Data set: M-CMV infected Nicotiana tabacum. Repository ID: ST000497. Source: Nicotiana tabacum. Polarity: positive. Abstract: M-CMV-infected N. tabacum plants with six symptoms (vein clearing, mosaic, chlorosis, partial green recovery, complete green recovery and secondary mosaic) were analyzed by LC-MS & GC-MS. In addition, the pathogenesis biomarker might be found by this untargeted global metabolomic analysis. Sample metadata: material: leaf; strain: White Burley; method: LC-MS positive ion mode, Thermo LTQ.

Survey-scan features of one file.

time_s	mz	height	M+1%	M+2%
366	371.1	1.1e4	-	-
366	369.6	9.7e3	-	-
366	814.8	4.1e4	43	-
366	747.8	3.9e4	67	-
366	863.8	2.4e4	-	-
366	785.8	2.2e4	-	-
366	862.8	2.0e4	-	-
366	787.8	1.9e4	-	-
366	855.4	1.9e4	-	-
366	728.6	1.8e4	-	-
366	947.0	1.7e4	-	-
366	837.6	1.6e4	-	-
366	892.9	1.3e4	-	-
366	685.5	1.3e4	-	-
366	717.6	1.3e4	-	-
366	931.2	1.3e4	-	-
366	999.8	1.1e4	-	-
366	874.7	1.1e4	-	-
366	781.3	9.5e3	-	-
366	426.2	2.8e4	35	-
366	689.1	2.4e4	-	-
366	278.5	2.0e4	-	-
366	687.5	1.8e4	-	-
366	485.2	1.7e4	-	-
366	915.0	1.6e4	-	-
366	823.9	1.5e4	-	-
366	829.7	1.3e4	-	-
366	482.4	1.2e4	-	-
366	922.4	1.1e4	-	-
366	266.2	1.0e4	-	-
366	847.7	9.5e3	-	-
367	826.3	3.5e4	-	-
367	409.6	2.8e4	-	-
367	265.2	2.0e4	-	-
367	827.8	1.4e4	76	-
367	876.0	1.3e4	-	-
367	971.7	1.1e4	-	-
367	410.3	5.4e4	-	-
367	915.8	3.6e4	-	-
367	454.2	2.9e4	35	-
367	556.9	2.1e4	-	-
367	433.5	2.1e4	-	-
367	914.3	1.7e4	-	-
367	694.7	1.7e4	-	-
367	440.3	1.6e4	-	-
367	711.1	1.5e4	-	-
367	695.9	1.4e4	-	-
367	843.8	1.4e4	-	-
367	297.2	1.4e4	-	-
367	842.9	1.3e4	-	-
367	153.1	1.0e4	-	-
368	905.9	5.3e4	-	-
368	879.8	3.3e4	-	-
368	695.3	2.1e4	-	-
368	875.7	1.3e4	-	-
368	945.8	1.1e4	-	-
368	896.7	9.7e3	-	-
368	904.7	4.6e4	-	-
368	913.4	1.3e4	-	-
368	831.9	1.2e4	-	-
368	686.4	1.1e4	-	-
369	968.9	1.3e4	-	-
369	301.3	3.5e4	-	-
369	890.8	2.1e4	52	-
369	759.7	1.2e4	-	-
370	917.7	2.2e4	-	-
370	799.7	1.7e4	-	-
370	684.5	1.6e4	-	-
370	392.3	1.6e4	-	-
370	239.3	1.5e4	-	-
370	192.2	1.5e4	-	-
370	921.4	1.3e4	-	-
370	586.4	1.3e4	-	-
370	930.3	1.2e4	-	-
370	875.0	1.1e4	-	-
370	568.7	1.1e4	-	-
370	768.0	1.0e4	-	-
370	960.6	4.1e4	70	-
370	987.9	3.7e4	72	-
370	982.3	3.5e4	76	-
370	824.7	2.1e4	-	-
370	852.6	1.7e4	-	-
370	854.5	1.6e4	-	-
370	617.7	1.5e4	36	-
370	959.9	1.5e4	-	-
370	324.4	1.4e4	-	-
370	439.6	9.8e3	-	-
370	551.7	9.7e3	-	-
370	628.3	4.4e4	-	-
370	943.9	2.8e4	95	-
370	633.8	2.3e4	-	-
370	834.5	2.0e4	-	-
370	822.7	1.6e4	-	-
370	972.1	1.2e4	-	-
370	337.5	9.6e3	-	-
371	698.4	4.6e4	-	-
371	882.0	4.0e4	-	-
371	938.6	2.0e4	-	-
371	934.5	1.0e4	-	-
371	978.7	9.9e3	-	-
